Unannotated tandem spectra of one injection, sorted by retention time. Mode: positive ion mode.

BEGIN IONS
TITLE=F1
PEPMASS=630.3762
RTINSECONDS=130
100.1095 2
100.1180 5
119.0862 10
237.1551 2
263.1293 5
332.1131 1
351.0976 3
352.2358 16
352.3073 1
531.2541 4
531.2759 16
630.3764 100
END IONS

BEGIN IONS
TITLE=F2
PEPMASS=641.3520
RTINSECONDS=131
59.0602 5
111.0907 75
184.0773 9
301.1490 11
363.0768 8
510.3490 10
581.2402 26
641.3488 100
END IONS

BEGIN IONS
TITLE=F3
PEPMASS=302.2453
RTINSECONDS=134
102.0927 3
123.1185 3
147.1131 3
242.2458 11
246.0812 6
253.2262 4
267.1236 3
267.2024 5
267.2679 14
284.2930 17
285.1921 3
285.2167 5
285.2795 18
302.2450 100
END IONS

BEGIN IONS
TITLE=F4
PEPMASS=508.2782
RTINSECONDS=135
104.1035 3
104.1112 1
167.9767 3
167.9866 1
367.2863 23
367.3112 1
379.1767 2
447.2046 2
447.2254 25
465.2219 2
491.2977 2
508.2803 100
END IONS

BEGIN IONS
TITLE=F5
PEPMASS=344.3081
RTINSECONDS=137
58.0681 2
98.9862 4
151.1423 3
152.0631 4
174.9887 2
215.0237 3
233.0312 3
250.9992 6
268.3029 10
291.3024 5
302.1589 2
303.1499 7
309.2527 9
309.3178 6
326.0435 2
327.0107 10
327.0779 77
327.1933 4
327.2131 4
327.2711 9
327.2946 4
344.3075 100
END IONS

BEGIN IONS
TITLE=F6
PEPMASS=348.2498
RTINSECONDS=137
69.0729 6
81.0682 2
98.9817 3
109.1044 2
113.0597 6
136.0586 2
149.1335 3
176.9980 6
205.1168 4
239.2389 8
252.9989 1
263.2425 5
281.2434 10
306.1376 4
307.2571 14
307.2969 4
313.2725 30
313.2975 1
331.0031 9
331.1847 6
331.2848 21
348.2549 100
END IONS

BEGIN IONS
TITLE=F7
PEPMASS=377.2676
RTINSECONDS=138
160.9934 1
201.1614 1
217.0569 4
256.9627 13
261.0434 5
265.1410 2
295.1950 46
303.1948 1
317.1718 3
317.2000 2
336.2235 5
377.2677 100
END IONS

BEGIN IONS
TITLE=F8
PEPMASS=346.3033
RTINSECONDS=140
58.0694 1
88.1100 1
98.9818 10
121.1031 2
174.9915 4
176.9884 6
242.9669 2
250.9980 3
253.0058 2
268.3027 13
270.3160 1
286.1701 3
305.2364 1
311.1784 1
311.2187 2
329.0066 27
329.0856 2
329.2040 3
329.2429 3
329.2602 2
329.3078 1
346.3068 100
END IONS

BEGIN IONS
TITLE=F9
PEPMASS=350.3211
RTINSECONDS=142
71.0615 6
89.0609 7
95.0854 2
119.0861 3
129.0701 2
133.0849 6
141.0900 2
151.0958 28
161.1257 2
266.1583 6
282.2892 2
296.9063 5
309.2235 10
314.9245 5
332.1939 2
332.9481 6
333.2572 2
333.2727 2
333.3036 100
END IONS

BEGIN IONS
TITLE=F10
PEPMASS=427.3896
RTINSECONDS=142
59.0647 4
74.1025 2
267.2686 4
324.3236 100
340.3286 3
344.9807 2
369.3508 5
392.3741 9
END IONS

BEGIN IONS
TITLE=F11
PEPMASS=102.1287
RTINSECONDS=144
60.0476 100
60.0845 17
102.1287 78
END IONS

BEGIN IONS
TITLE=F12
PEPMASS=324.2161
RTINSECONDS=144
57.0720 3
97.0652 2
101.0632 2
121.0326 1
137.1009 4
149.0248 35
195.1201 3
205.0871 21
279.0959 2
279.1573 21
279.1759 12
282.1863 5
307.1770 7
324.2148 100
END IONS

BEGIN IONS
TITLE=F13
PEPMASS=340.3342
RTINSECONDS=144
57.0768 2
59.0626 37
61.0645 2
88.0804 3
95.0841 1
95.0930 2
100.0420 2
220.0227 1
225.1248 3
282.2768 18
282.2900 2
282.3091 5
298.1933 1
322.2940 8
323.2018 4
323.2564 5
323.3071 3
340.3374 100
END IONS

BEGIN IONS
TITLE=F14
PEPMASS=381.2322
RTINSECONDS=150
102.1290 6
321.2110 100
322.2177 5
339.2241 2
381.2348 22
END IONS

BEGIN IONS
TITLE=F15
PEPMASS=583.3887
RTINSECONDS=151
163.1066 3
203.1483 3
219.1743 100
270.2803 2
271.2896 3
301.1411 4
479.2218 3
510.2957 4
525.3792 13
566.3384 3
583.3904 100
END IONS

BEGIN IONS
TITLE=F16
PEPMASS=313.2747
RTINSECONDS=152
59.0618 2
65.0404 4
91.0549 77
149.0222 100
165.0506 2
197.1033 5
205.0830 26
239.0655 2
253.1344 3
268.2788 5
295.3102 8
296.2200 7
313.2719 22
END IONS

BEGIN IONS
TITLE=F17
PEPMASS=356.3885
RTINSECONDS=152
57.0704 4
58.0711 6
59.0624 13
69.0729 7
83.0864 4
86.0764 5
88.1167 11
101.1064 6
123.1214 4
127.0838 4
153.1109 5
166.0876 10
253.1400 24
270.2809 43
296.2050 10
297.2775 44
321.2732 10
338.3368 30
338.3738 100
338.3918 26
339.2992 26
339.3280 11
END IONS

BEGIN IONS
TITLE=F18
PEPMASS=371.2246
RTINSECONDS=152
59.0623 5
59.0704 1
83.0844 1
88.1115 1
97.0686 1
102.1287 10
147.0629 1
259.2033 1
268.2582 2
270.2748 22
326.2997 6
335.2621 1
353.2586 2
353.3575 7
354.3112 2
354.3412 2
371.2246 100
END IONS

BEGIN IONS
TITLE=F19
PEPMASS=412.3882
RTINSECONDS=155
59.0636 33
102.1247 3
137.1301 3
163.1119 6
352.1406 2
371.2213 9
376.3107 2
377.3450 14
395.2495 10
412.3915 100
END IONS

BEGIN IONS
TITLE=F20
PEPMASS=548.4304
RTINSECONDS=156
119.0849 4
263.1260 2
270.2792 100
531.2737 18
548.4298 11
END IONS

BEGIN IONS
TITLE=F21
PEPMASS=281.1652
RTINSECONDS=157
65.0412 3
121.0307 3
122.0330 5
123.0330 4
149.0244 60
150.0265 89
151.0278 100
205.0842 5
206.0885 10
207.0922 23
281.1637 27
END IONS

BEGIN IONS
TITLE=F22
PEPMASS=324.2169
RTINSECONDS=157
149.0225 100
163.1493 10
205.0896 38
264.0150 13
279.1597 73
282.1805 13
289.2471 14
307.2143 14
END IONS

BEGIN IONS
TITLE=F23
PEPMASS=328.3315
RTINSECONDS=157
59.0631 76
270.2807 10
280.2993 7
292.3034 4
293.2565 4
293.3000 2
310.2765 2
310.3097 62
311.2791 4
311.2929 11
311.3140 3
328.3305 100
END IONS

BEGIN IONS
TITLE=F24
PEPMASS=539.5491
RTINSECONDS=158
184.0725 12
185.0722 4
261.1100 2
270.2798 100
270.3131 4
270.3265 4
479.1984 10
503.4650 44
539.5551 30
END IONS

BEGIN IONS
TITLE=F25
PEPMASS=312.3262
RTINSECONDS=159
57.0733 1
59.0620 1
84.0814 1
85.1018 1
95.0839 1
137.0563 1
149.0226 1
205.0827 3
221.1216 2
267.2671 21
270.2811 2
271.2792 3
271.2931 3
277.1363 2
284.3052 1
294.1380 1
294.2675 1
294.3013 8
295.1853 2
295.2098 3
295.2595 2
312.3228 100
END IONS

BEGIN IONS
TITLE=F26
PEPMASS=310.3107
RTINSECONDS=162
55.0588 2
57.0763 1
101.0647 1
109.1015 4
123.0817 2
135.0791 1
149.0272 6
149.1240 1
163.0758 2
205.0836 1
209.1200 1
237.1109 8
265.1785 7
275.1862 3
279.1626 4
280.2942 1
280.3060 2
292.3112 4
293.1653 6
293.1852 11
293.2102 5
310.3090 100
END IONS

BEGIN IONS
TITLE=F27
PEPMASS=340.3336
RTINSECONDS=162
59.0629 100
71.0885 2
77.0431 5
102.0893 3
102.1364 5
109.1036 13
121.0677 10
122.0679 2
137.1324 3
149.0982 11
247.2423 2
282.2732 15
305.2903 4
322.3479 95
323.2973 31
END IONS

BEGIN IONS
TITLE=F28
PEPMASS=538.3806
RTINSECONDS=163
86.0962 1
104.1105 2
140.1446 2
184.0741 26
219.1810 2
256.2646 2
282.2755 2
283.0670 1
283.2664 3
363.3235 1
397.3263 4
429.3375 3
478.2471 4
480.2585 6
502.4504 9
502.4643 18
505.1228 2
520.3629 1
520.3865 4
538.3864 100
END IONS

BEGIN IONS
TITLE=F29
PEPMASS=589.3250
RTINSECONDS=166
59.0633 9
311.2538 2
529.2347 2
572.4454 2
589.3271 100
END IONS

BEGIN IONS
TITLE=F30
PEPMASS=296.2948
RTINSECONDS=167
121.0292 3
149.0236 100
205.0857 15
279.1604 18
296.2947 88
END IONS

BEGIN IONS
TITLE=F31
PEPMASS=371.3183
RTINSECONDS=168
59.0630 23
83.0860 4
88.1104 10
95.0884 7
102.1347 7
129.0549 4
241.1635 3
241.1799 4
268.9796 6
270.2784 4
353.3456 11
354.2655 4
354.3447 100
371.3157 20
END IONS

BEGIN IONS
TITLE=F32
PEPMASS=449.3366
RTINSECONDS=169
59.0631 52
88.1132 5
149.0431 2
414.3430 2
431.3899 8
449.3322 100
END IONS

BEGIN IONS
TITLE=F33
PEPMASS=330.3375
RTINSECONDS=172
91.0551 62
98.9858 5
149.0225 100
155.1029 8
205.0837 30
239.0722 8
253.2215 7
263.2353 8
270.2782 9
281.2499 9
282.3058 5
282.3210 7
294.3155 16
295.2548 9
295.2665 9
312.3239 34
312.3409 9
313.1437 76
313.2651 7
313.2851 22
313.3046 9
330.3334 93
END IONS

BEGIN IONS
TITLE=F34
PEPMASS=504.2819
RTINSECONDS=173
88.1095 1
140.1404 5
256.2952 8
364.8495 5
364.8618 1
365.3662 5
391.3190 1
443.2188 18
461.2454 3
469.3507 3
477.4344 1
487.4011 2
504.2807 100
END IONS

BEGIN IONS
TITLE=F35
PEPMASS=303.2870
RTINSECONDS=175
107.0439 28
121.0292 13
135.0813 71
149.0515 18
149.0641 5
149.0951 5
163.1095 57
177.0995 12
177.1295 12
205.1687 19
247.1699 5
247.1810 9
268.1962 10
285.1698 15
286.1897 100
END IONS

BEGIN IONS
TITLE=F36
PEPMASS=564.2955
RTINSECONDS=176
161.9650 4
235.9965 3
256.3022 6
257.3105 3
309.2799 6
309.2960 2
443.2213 60
461.2374 9
503.1847 6
504.2758 100
529.3777 2
529.8618 4
547.3336 3
547.4174 5
564.2999 49
END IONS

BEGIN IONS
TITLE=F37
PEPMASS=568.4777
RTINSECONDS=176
256.2997 100
257.3065 3
301.2639 3
312.3328 3
447.2088 4
449.2393 3
508.2710 4
510.2960 7
510.3306 2
510.3577 3
551.4462 3
551.4666 5
566.6417 2
568.4803 38
END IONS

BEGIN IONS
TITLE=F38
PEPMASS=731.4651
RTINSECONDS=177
165.0997 2
247.2165 4
256.2978 2
256.3083 3
291.2308 4
611.2488 2
659.8817 3
659.9031 3
671.3008 6
714.3858 2
714.4193 5
722.9545 84
723.4727 4
731.4663 100
END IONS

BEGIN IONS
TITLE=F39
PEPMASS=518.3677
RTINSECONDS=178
159.0643 51
240.0949 3
245.1349 4
256.2936 11
256.3099 3
265.2502 4
301.1388 4
381.3001 97
381.3286 6
441.3181 45
441.3421 4
458.2796 7
460.3699 3
475.2735 6
483.3708 18
501.3514 28
518.3707 100
END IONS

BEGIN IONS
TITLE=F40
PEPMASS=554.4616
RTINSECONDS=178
133.0878 2
207.0327 12
223.0624 22
256.2972 3
266.9985 16
281.0516 24
297.0789 6
299.2991 2
327.2045 5
341.0231 2
355.0695 63
371.1003 100
445.1223 3
519.1234 2
537.1486 9
537.4349 24
554.4620 66
END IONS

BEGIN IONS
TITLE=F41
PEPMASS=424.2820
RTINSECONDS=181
58.0712 3
59.0620 1
88.1195 3
109.9988 2
123.1211 4
125.1351 1
229.2144 3
237.1490 35
239.1492 2
239.1616 2
266.1532 14
323.2308 14
366.3177 5
375.2963 3
389.2992 3
389.3447 6
406.3643 3
406.4120 2
407.3064 4
407.3438 19
422.2656 9
424.2819 100
END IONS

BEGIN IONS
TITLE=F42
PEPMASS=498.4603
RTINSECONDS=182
59.0621 10
88.1130 3
220.1073 2
256.2957 14
372.9769 22
373.0008 2
378.1276 2
421.3647 3
422.4060 13
440.4099 77
457.3250 4
463.0992 2
463.3802 3
463.4008 2
463.4203 4
481.3048 4
481.3698 4
481.4395 3
498.4601 100
END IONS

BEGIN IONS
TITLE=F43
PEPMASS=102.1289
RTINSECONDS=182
58.0676 3
60.0473 100
60.0839 21
102.1285 100
END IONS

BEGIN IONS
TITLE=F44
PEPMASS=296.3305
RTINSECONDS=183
121.0293 3
149.0230 100
205.0854 16
279.1580 17
296.3306 28
END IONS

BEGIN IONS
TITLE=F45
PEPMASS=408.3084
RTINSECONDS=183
81.0181 8
113.1316 4
149.0223 43
164.1071 6
167.0289 7
195.1169 4
206.1540 5
220.1671 6
221.1745 45
222.1770 5
248.1629 4
250.1777 68
251.0426 4
266.1703 24
279.1590 8
362.3030 22
391.2730 8
391.2893 8
391.3500 7
406.2828 11
406.3007 10
408.3082 100
END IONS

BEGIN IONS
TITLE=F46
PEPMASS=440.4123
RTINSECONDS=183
59.0653 3
71.0882 2
123.0807 2
151.1559 2
163.1107 5
179.1839 5
180.9870 15
336.3410 7
380.2595 4
382.3652 7
387.3535 2
387.3854 4
405.3462 4
405.3693 44
422.3946 20
423.3479 7
423.3772 64
440.4068 100
END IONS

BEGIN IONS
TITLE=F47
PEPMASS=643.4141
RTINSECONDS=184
121.0636 4
209.1101 2
213.0607 9
247.2047 5
256.2967 5
257.2988 11
291.2420 5
365.1392 11
537.2084 5
634.9044 100
635.4270 9
643.4145 99
END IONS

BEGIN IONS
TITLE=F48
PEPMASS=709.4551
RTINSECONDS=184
184.0705 2
256.2992 6
291.2273 13
587.2963 6
700.9406 64
700.9960 5
709.4607 100
END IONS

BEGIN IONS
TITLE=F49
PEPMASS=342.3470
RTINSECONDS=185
59.0623 20
296.2893 2
300.1882 2
301.1408 100
324.3632 16
325.3114 7
END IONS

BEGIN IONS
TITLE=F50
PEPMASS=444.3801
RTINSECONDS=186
59.0644 20
88.1131 1
100.1135 2
102.1275 2
185.1152 5
185.1466 2
193.1261 1
297.2033 1
309.2130 17
310.2139 33
311.2909 2
325.3186 12
327.2719 1
328.2455 2
384.2480 5
427.3416 3
427.3678 1
427.3824 2
444.3802 100
END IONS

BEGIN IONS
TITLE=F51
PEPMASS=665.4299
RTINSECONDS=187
85.1049 1
121.0627 1
184.0688 2
247.2010 3
291.2307 3
320.9346 2
565.3146 3
630.4621 2
648.4865 4
656.9131 54
665.4344 100
END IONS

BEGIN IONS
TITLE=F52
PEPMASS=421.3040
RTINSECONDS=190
59.0614 58
59.0705 52
143.0846 22
159.0933 34
163.1134 35
196.9984 38
231.0160 41
339.2017 100
361.1566 26
361.3221 69
380.2698 35
386.3617 18
END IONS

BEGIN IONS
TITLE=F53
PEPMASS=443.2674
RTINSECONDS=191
309.2084 95
323.2237 30
383.2470 21
443.2657 100
END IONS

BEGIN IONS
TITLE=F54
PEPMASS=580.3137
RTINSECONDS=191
301.1429 65
301.2056 3
302.1448 100
END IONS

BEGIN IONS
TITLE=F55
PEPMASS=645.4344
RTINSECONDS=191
301.1388 100
367.2829 12
645.4352 25
END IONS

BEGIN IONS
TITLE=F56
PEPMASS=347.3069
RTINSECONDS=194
57.0730 4
81.0730 4
111.1043 3
123.1190 4
174.1252 5
255.2497 10
255.2705 6
306.2691 41
327.2945 2
329.2940 100
329.3277 7
330.0241 5
347.3022 91
END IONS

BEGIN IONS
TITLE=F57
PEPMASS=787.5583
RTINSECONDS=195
309.2082 23
383.2346 4
383.2544 8
401.2470 2
401.2753 4
443.2687 87
443.3184 3
475.2933 2
503.1957 5
635.4765 10
635.4935 8
653.4872 3
653.5111 4
667.5220 6
695.4808 3
727.4089 3
727.5354 36
727.5654 11
787.5568 100
END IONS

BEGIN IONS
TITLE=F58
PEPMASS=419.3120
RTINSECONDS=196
59.0612 38
71.0873 10
85.1141 17
149.0201 100
275.1718 10
309.2137 87
383.2723 36
401.2601 37
419.3149 93
END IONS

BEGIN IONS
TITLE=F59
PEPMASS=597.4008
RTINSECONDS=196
219.1739 92
270.3134 25
319.1161 9
328.3195 8
499.3602 7
537.1852 5
597.3986 100
END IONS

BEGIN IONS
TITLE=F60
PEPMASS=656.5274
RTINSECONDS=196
71.0879 1
89.0631 1
133.0848 2
155.1806 1
177.1095 3
242.2867 1
266.1657 1
270.3154 29
271.3184 29
357.3308 3
378.3330 1
415.2506 3
415.2682 1
507.4117 1
596.2972 2
638.3600 1
639.2957 1
639.3429 1
639.4694 4
639.4984 9
639.5338 1
656.5277 100
END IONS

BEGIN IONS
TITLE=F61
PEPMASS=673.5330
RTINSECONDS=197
228.1239 3
282.3147 58
283.3191 45
301.1448 5
329.2421 68
367.2763 10
395.3047 18
413.2831 2
468.3784 9
613.5099 10
664.9191 9
673.5289 100
END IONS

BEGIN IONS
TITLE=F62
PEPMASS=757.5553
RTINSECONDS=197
413.2285 4
413.2671 100
757.5611 50
END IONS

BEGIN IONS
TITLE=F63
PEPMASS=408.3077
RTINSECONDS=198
81.0204 9
113.1325 4
149.0224 85
150.0930 5
164.1037 7
167.0361 17
178.1228 6
192.1412 4
206.1496 8
220.1632 5
221.1745 65
222.1823 5
248.1586 5
249.1695 6
250.1774 72
261.1500 4
266.1735 19
279.1566 13
362.3047 24
391.2854 66
391.3331 3
408.3060 100
END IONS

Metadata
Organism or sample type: Mus musculus
Run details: treatment: high-fat diet; strain: C57BL/6; material: dorsal root ganglia; time: 16 weeks of age
Project: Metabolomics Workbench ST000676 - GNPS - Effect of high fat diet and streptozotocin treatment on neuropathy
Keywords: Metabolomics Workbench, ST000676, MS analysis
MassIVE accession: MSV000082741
